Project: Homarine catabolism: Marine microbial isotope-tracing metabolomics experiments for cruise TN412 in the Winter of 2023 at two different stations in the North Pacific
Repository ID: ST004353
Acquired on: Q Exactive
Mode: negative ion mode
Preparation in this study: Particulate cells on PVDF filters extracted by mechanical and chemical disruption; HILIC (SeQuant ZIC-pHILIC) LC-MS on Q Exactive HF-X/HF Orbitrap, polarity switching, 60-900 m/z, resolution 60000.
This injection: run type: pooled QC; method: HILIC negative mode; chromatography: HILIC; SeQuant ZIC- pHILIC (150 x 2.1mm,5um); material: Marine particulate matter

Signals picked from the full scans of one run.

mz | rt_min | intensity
135.944 | 22.45 | 5.2e5
94.979 | 22.45 | 4.7e5
218.105 | 22.45 | 4.7e4
215.094 | 22.47 | 6.1e4
213.089 | 22.47 | 5.2e4
117.020 | 22.48 | 1.4e5
147.055 | 22.48 | 8.6e4
226.073 | 22.48 | 7.1e4
148.062 | 22.48 | 7.1e4
188.094 | 22.48 | 5.9e4
230.068 | 22.48 | 5.4e4
240.089 | 22.48 | 5.1e4
134.054 | 22.48 | 4.7e4
230.105 | 22.51 | 7.2e4
164.057 | 22.51 | 5.4e4
61.036 | 22.53 | 7.9e4
120.056 | 22.58 | 5.7e5
146.046 | 22.58 | 5.9e4
214.080 | 22.59 | 1.0e5
186.933 | 22.59 | 5.3e4
61.027 | 22.62 | 6.6e4
156.041 | 22.62 | 6.5e4
196.062 | 22.62 | 6.4e4
207.088 | 22.64 | 7.8e4
199.073 | 22.64 | 6.1e4
139.014 | 22.68 | 4.9e4
86.024 | 22.70 | 4.5e5
61.017 | 22.70 | 2.8e5
117.020 | 22.70 | 1.1e5
186.067 | 22.72 | 4.7e4
132.983 | 22.81 | 5.2e5
61.003 | 22.84 | 1.5e5
117.020 | 22.84 | 9.4e4
102.055 | 22.86 | 4.9e4
214.082 | 22.87 | 1.0e5
61.017 | 22.92 | 2.7e5
167.046 | 22.93 | 4.7e4
117.091 | 22.96 | 4.7e4
180.957 | 22.98 | 6.2e4
206.952 | 23.01 | 1.9e5
61.017 | 23.03 | 2.6e5
76.990 | 23.04 | 4.1e5
61.001 | 23.06 | 1.3e5
110.035 | 23.09 | 3.7e5
117.020 | 23.09 | 9.6e4
185.083 | 23.10 | 6.9e4
61.027 | 23.10 | 6.1e4
174.940 | 23.17 | 7.2e4
76.990 | 23.18 | 5.1e5
222.930 | 23.18 | 7.1e4
134.981 | 23.21 | 2.2e5
117.020 | 23.23 | 1.3e5
207.953 | 23.23 | 5.6e4
190.974 | 23.24 | 1.8e5
96.969 | 23.26 | 1.6e5
190.918 | 23.27 | 6.1e4
135.055 | 23.29 | 1.4e5
133.984 | 23.32 | 2.1e5
150.959 | 23.34 | 8.7e4
221.068 | 23.34 | 5.6e4
99.019 | 23.35 | 4.5e5
93.019 | 23.35 | 5.7e4
110.035 | 23.37 | 5.7e5
111.019 | 23.37 | 3.8e5
123.019 | 23.37 | 2.4e5
121.059 | 23.37 | 5.3e4
191.975 | 23.38 | 8.2e4
75.993 | 23.41 | 4.7e5
192.972 | 23.43 | 9.0e4
61.027 | 23.44 | 5.8e4
73.016 | 23.48 | 4.7e5
111.019 | 23.51 | 4.5e5
121.040 | 23.51 | 4.4e5
61.001 | 23.51 | 2.9e5
100.039 | 23.51 | 1.5e5
164.939 | 23.51 | 1.0e5
94.979 | 23.52 | 4.3e5
97.040 | 23.52 | 4.3e5
108.044 | 23.52 | 6.5e4
99.019 | 23.54 | 5.0e5
117.020 | 23.55 | 1.0e5
105.045 | 23.57 | 5.6e5
121.040 | 23.60 | 4.9e5
97.040 | 23.62 | 5.0e5
74.024 | 23.62 | 4.9e5
99.019 | 23.65 | 5.1e5
93.008 | 23.66 | 5.4e5
81.045 | 23.66 | 4.9e5
111.019 | 23.66 | 4.8e5
94.979 | 23.66 | 4.2e5
94.029 | 23.66 | 3.0e5
117.020 | 23.66 | 1.3e5
94.040 | 23.66 | 8.7e4
132.983 | 23.68 | 5.6e5
61.017 | 23.68 | 3.4e5
61.002 | 23.68 | 1.1e5
90.018 | 23.68 | 4.8e4
97.040 | 23.72 | 5.6e5
113.035 | 23.72 | 4.2e5
61.017 | 23.75 | 4.5e5
117.020 | 23.80 | 1.3e5
123.038 | 23.82 | 9.0e4
64.005 | 23.82 | 5.6e4
214.933 | 23.82 | 4.9e4
259.095 | 23.82 | 4.8e4
146.046 | 23.82 | 4.8e4
61.001 | 23.83 | 2.6e5
174.041 | 23.85 | 5.2e4
107.037 | 23.86 | 6.0e4
148.062 | 23.86 | 4.9e4
61.004 | 23.88 | 5.9e4
151.070 | 23.89 | 5.3e4
100.998 | 23.89 | 5.1e4
173.046 | 23.91 | 2.2e5
208.950 | 23.91 | 7.2e4
157.061 | 23.91 | 6.4e4
64.018 | 23.91 | 6.2e4
106.016 | 23.91 | 6.1e4
158.072 | 23.91 | 5.5e4
76.990 | 23.92 | 5.5e5
114.019 | 23.92 | 3.5e5
205.073 | 23.92 | 1.9e5
171.067 | 23.92 | 1.7e5
96.044 | 23.92 | 7.8e4
66.017 | 23.92 | 6.9e4
84.044 | 23.92 | 6.2e4
112.984 | 23.92 | 5.3e4
117.020 | 23.94 | 1.2e5
122.043 | 23.94 | 5.8e4
206.068 | 23.94 | 5.6e4
83.993 | 23.94 | 5.3e4
80.013 | 23.96 | 6.3e4
164.057 | 23.96 | 6.1e4
183.041 | 23.96 | 5.0e4
80.000 | 23.97 | 7.0e4
81.008 | 23.97 | 5.8e4
122.071 | 23.97 | 4.7e4
63.961 | 23.97 | 4.6e4
106.016 | 23.99 | 6.3e4
164.065 | 23.99 | 5.6e4
246.100 | 23.99 | 5.0e4
129.055 | 23.99 | 5.0e4
61.017 | 24.00 | 3.7e5
165.066 | 24.00 | 5.8e4
128.009 | 24.00 | 5.2e4
244.084 | 24.02 | 5.3e4
146.054 | 24.02 | 5.2e4
230.068 | 24.03 | 5.3e4
185.083 | 24.03 | 5.0e4
68.024 | 24.05 | 5.5e4
85.028 | 24.06 | 1.2e5
262.902 | 24.06 | 5.5e4
110.024 | 24.09 | 3.6e5
214.081 | 24.09 | 1.0e5
94.979 | 24.11 | 3.8e5
87.044 | 24.11 | 2.6e5
149.962 | 24.11 | 7.8e4
61.027 | 24.11 | 5.2e4
256.947 | 24.11 | 4.7e4
129.091 | 24.12 | 9.4e4
103.029 | 24.15 | 5.3e4
120.027 | 24.15 | 5.2e4
117.029 | 24.15 | 4.7e4
94.029 | 24.17 | 4.0e5
190.062 | 24.17 | 1.0e5
80.013 | 24.17 | 9.0e4
104.034 | 24.17 | 4.9e4
138.030 | 24.19 | 4.2e5
151.050 | 24.19 | 2.4e5
111.055 | 24.20 | 4.2e5
156.041 | 24.20 | 1.4e5
124.039 | 24.20 | 8.5e4
232.084 | 24.20 | 7.9e4
207.088 | 24.20 | 7.8e4
192.077 | 24.20 | 6.9e4
223.083 | 24.20 | 5.4e4
204.052 | 24.20 | 5.3e4
207.953 | 24.20 | 5.1e4
72.992 | 24.22 | 5.5e5
148.961 | 24.22 | 4.7e5
139.050 | 24.22 | 3.9e5
109.003 | 24.22 | 1.3e5
123.030 | 24.22 | 1.2e5
61.988 | 24.22 | 1.0e5
154.025 | 24.22 | 9.8e4
130.014 | 24.22 | 8.2e4
90.018 | 24.22 | 7.8e4
103.003 | 24.22 | 6.9e4
184.072 | 24.22 | 6.1e4
159.040 | 24.22 | 5.5e4
174.030 | 24.22 | 5.2e4
214.081 | 24.23 | 1.2e5
110.035 | 24.25 | 4.9e5
64.005 | 24.25 | 4.9e4
132.029 | 24.25 | 4.8e4
61.017 | 24.26 | 4.1e5
94.992 | 24.26 | 2.8e5
89.023 | 24.26 | 1.0e5
151.025 | 24.26 | 6.6e4
88.039 | 24.26 | 6.6e4
117.029 | 24.26 | 5.3e4
112.022 | 24.28 | 6.0e4
83.993 | 24.29 | 5.1e4
204.089 | 24.29 | 4.7e4
114.019 | 24.31 | 5.3e5
84.008 | 24.31 | 3.7e5
93.028 | 24.31 | 8.0e4
191.093 | 24.31 | 6.5e4
139.062 | 24.31 | 5.9e4
210.052 | 24.31 | 5.9e4
157.025 | 24.31 | 5.7e4
161.035 | 24.31 | 4.9e4
110.024 | 24.32 | 3.8e5
146.035 | 24.32 | 3.6e5
100.003 | 24.32 | 3.5e5
170.056 | 24.32 | 1.3e5
220.084 | 24.32 | 7.6e4
94.963 | 24.34 | 8.3e4
157.061 | 24.34 | 5.3e4
113.023 | 24.34 | 5.0e4
100.984 | 24.35 | 3.7e5
103.029 | 24.35 | 5.5e4
142.061 | 24.37 | 7.6e4
93.019 | 24.37 | 5.3e4
179.046 | 24.37 | 5.0e4
169.061 | 24.38 | 8.4e4
188.954 | 24.38 | 7.4e4
214.933 | 24.38 | 6.2e4
198.956 | 24.38 | 5.3e4
165.049 | 24.38 | 5.0e4
61.036 | 24.40 | 8.1e4
109.023 | 24.40 | 6.0e4
169.025 | 24.40 | 5.1e4
100.984 | 24.41 | 5.2e5
265.910 | 24.41 | 5.7e4
176.082 | 24.41 | 5.3e4
183.041 | 24.43 | 6.6e4
103.014 | 24.43 | 5.3e4
151.062 | 24.45 | 1.4e5
61.998 | 24.45 | 9.9e4
141.001 | 24.45 | 9.0e4
153.049 | 24.45 | 5.2e4
171.138 | 24.45 | 4.6e4
110.035 | 24.48 | 4.9e5
215.057 | 24.48 | 5.5e4
145.040 | 24.48 | 5.5e4
164.065 | 24.48 | 5.1e4
93.045 | 24.49 | 8.8e4
171.040 | 24.49 | 7.9e4
280.906 | 24.49 | 6.7e4
125.054 | 24.49 | 5.0e4
219.088 | 24.51 | 7.8e4
300.894 | 24.51 | 7.5e4
128.009 | 24.51 | 6.1e4
239.923 | 24.51 | 5.8e4
124.003 | 24.51 | 5.8e4
206.057 | 24.51 | 5.7e4
101.023 | 24.52 | 2.1e5
61.115 | 24.52 | 1.8e5
135.055 | 24.52 | 1.8e5
121.029 | 24.52 | 1.5e5
180.077 | 24.52 | 1.1e5
125.071 | 24.52 | 7.8e4
147.019 | 24.52 | 5.5e4
122.071 | 24.52 | 4.8e4
123.019 | 24.54 | 5.2e5
127.014 | 24.54 | 2.1e5
139.014 | 24.54 | 1.6e5
88.003 | 24.54 | 1.2e5
166.025 | 24.54 | 9.3e4
207.052 | 24.54 | 8.1e4
235.084 | 24.54 | 7.1e4
325.891 | 24.54 | 6.0e4
114.985 | 24.55 | 1.0e5
189.041 | 24.55 | 9.0e4
151.025 | 24.55 | 5.6e4
94.029 | 24.57 | 4.5e5
153.041 | 24.57 | 7.4e4
142.025 | 24.57 | 7.2e4
451.852 | 24.57 | 7.0e4
140.034 | 24.57 | 6.9e4
244.084 | 24.57 | 6.5e4
230.068 | 24.57 | 6.0e4
304.920 | 24.57 | 5.3e4
210.052 | 24.57 | 5.0e4
176.046 | 24.58 | 2.5e5
149.035 | 24.58 | 2.0e5
238.949 | 24.58 | 8.9e4
112.014 | 24.58 | 8.5e4
61.988 | 24.58 | 7.9e4
106.016 | 24.58 | 7.6e4
198.052 | 24.58 | 7.4e4
126.038 | 24.58 | 6.9e4
127.050 | 24.60 | 3.8e5
80.013 | 24.60 | 9.0e4
153.066 | 24.60 | 8.9e4
218.068 | 24.60 | 7.5e4
118.004 | 24.60 | 5.9e4
182.955 | 24.61 | 2.4e5
112.003 | 24.61 | 2.1e5
248.927 | 24.61 | 1.7e5
115.050 | 24.61 | 1.3e5
167.045 | 24.61 | 1.3e5
136.014 | 24.61 | 1.2e5
121.003 | 24.61 | 8.1e4
93.020 | 24.61 | 7.6e4
68.024 | 24.61 | 7.0e4
233.068 | 24.61 | 6.0e4
81.008 | 24.61 | 5.3e4
120.019 | 24.63 | 3.7e5
126.019 | 24.63 | 1.9e5
196.935 | 24.63 | 1.2e5
109.014 | 24.63 | 1.1e5
590.803 | 24.63 | 9.4e4
112.998 | 24.63 | 9.2e4
84.021 | 24.63 | 5.4e4
108.008 | 24.63 | 5.3e4
262.908 | 24.64 | 4.0e5
72.008 | 24.64 | 3.9e5
135.019 | 24.64 | 2.8e5
147.030 | 24.64 | 1.6e5
124.014 | 24.64 | 1.5e5
398.870 | 24.64 | 8.1e4
151.014 | 24.64 | 6.3e4
333.880 | 24.64 | 5.7e4
184.072 | 24.64 | 5.1e4
84.008 | 24.66 | 4.6e5
162.030 | 24.66 | 1.9e5
96.019 | 24.66 | 1.5e5
123.030 | 24.66 | 1.5e5
214.081 | 24.66 | 1.4e5
206.937 | 24.66 | 1.1e5
83.000 | 24.66 | 1.1e5
159.030 | 24.66 | 1.1e5
61.988 | 24.66 | 1.1e5
90.018 | 24.66 | 8.5e4
196.072 | 24.66 | 7.9e4
192.041 | 24.66 | 7.9e4
80.000 | 24.66 | 6.5e4
148.014 | 24.66 | 5.8e4
406.858 | 24.66 | 5.8e4
178.025 | 24.66 | 5.5e4
100.003 | 24.67 | 3.1e5
61.017 | 24.67 | 2.9e5
188.057 | 24.67 | 1.2e5
204.052 | 24.67 | 7.2e4
288.887 | 24.67 | 5.8e4
80.916 | 24.71 | 1.2e5
168.077 | 24.71 | 1.0e5
96.027 | 24.71 | 8.4e4
112.022 | 24.71 | 8.3e4
286.923 | 24.72 | 3.7e5
87.008 | 24.72 | 2.6e5
181.958 | 24.72 | 2.0e5
458.859 | 24.72 | 1.9e5
70.029 | 24.72 | 6.6e4
111.055 | 24.73 | 4.8e5
328.879 | 24.73 | 3.8e5
247.931 | 24.73 | 1.8e5
137.054 | 24.73 | 1.6e5
112.051 | 24.73 | 1.6e5
500.816 | 24.73 | 1.5e5
194.057 | 24.73 | 1.4e5
354.892 | 24.73 | 1.0e5
674.777 | 24.75 | 2.1e5
78.918 | 24.75 | 1.1e5
163.051 | 24.75 | 1.1e5
629.785 | 24.75 | 9.5e4
107.037 | 24.75 | 9.1e4
61.001 | 24.76 | 3.6e5
516.832 | 24.76 | 2.2e5
221.068 | 24.76 | 1.3e5
549.819 | 24.76 | 1.2e5
180.926 | 24.76 | 9.7e4
176.057 | 24.76 | 9.0e4
434.844 | 24.78 | 2.7e5
463.850 | 24.78 | 2.7e5
390.870 | 24.78 | 2.3e5
215.074 | 24.78 | 1.8e5
258.909 | 24.78 | 1.8e5
419.868 | 24.78 | 1.6e5
304.404 | 24.80 | 1.9e5
94.040 | 24.80 | 1.3e5
124.971 | 24.81 | 1.4e5
157.123 | 24.81 | 1.3e5
168.972 | 24.81 | 1.2e5
251.421 | 24.81 | 1.1e5
344.878 | 24.83 | 5.0e5
376.881 | 24.83 | 1.8e5
662.770 | 24.83 | 1.5e5
168.961 | 24.83 | 1.4e5
213.073 | 24.84 | 1.7e5
93.033 | 24.86 | 3.4e5
115.075 | 24.86 | 3.2e5
112.039 | 24.86 | 2.6e5
410.368 | 24.86 | 2.4e5
89.013 | 24.86 | 2.3e5
180.041 | 24.86 | 2.2e5
210.059 | 24.86 | 2.1e5
349.883 | 24.86 | 1.9e5
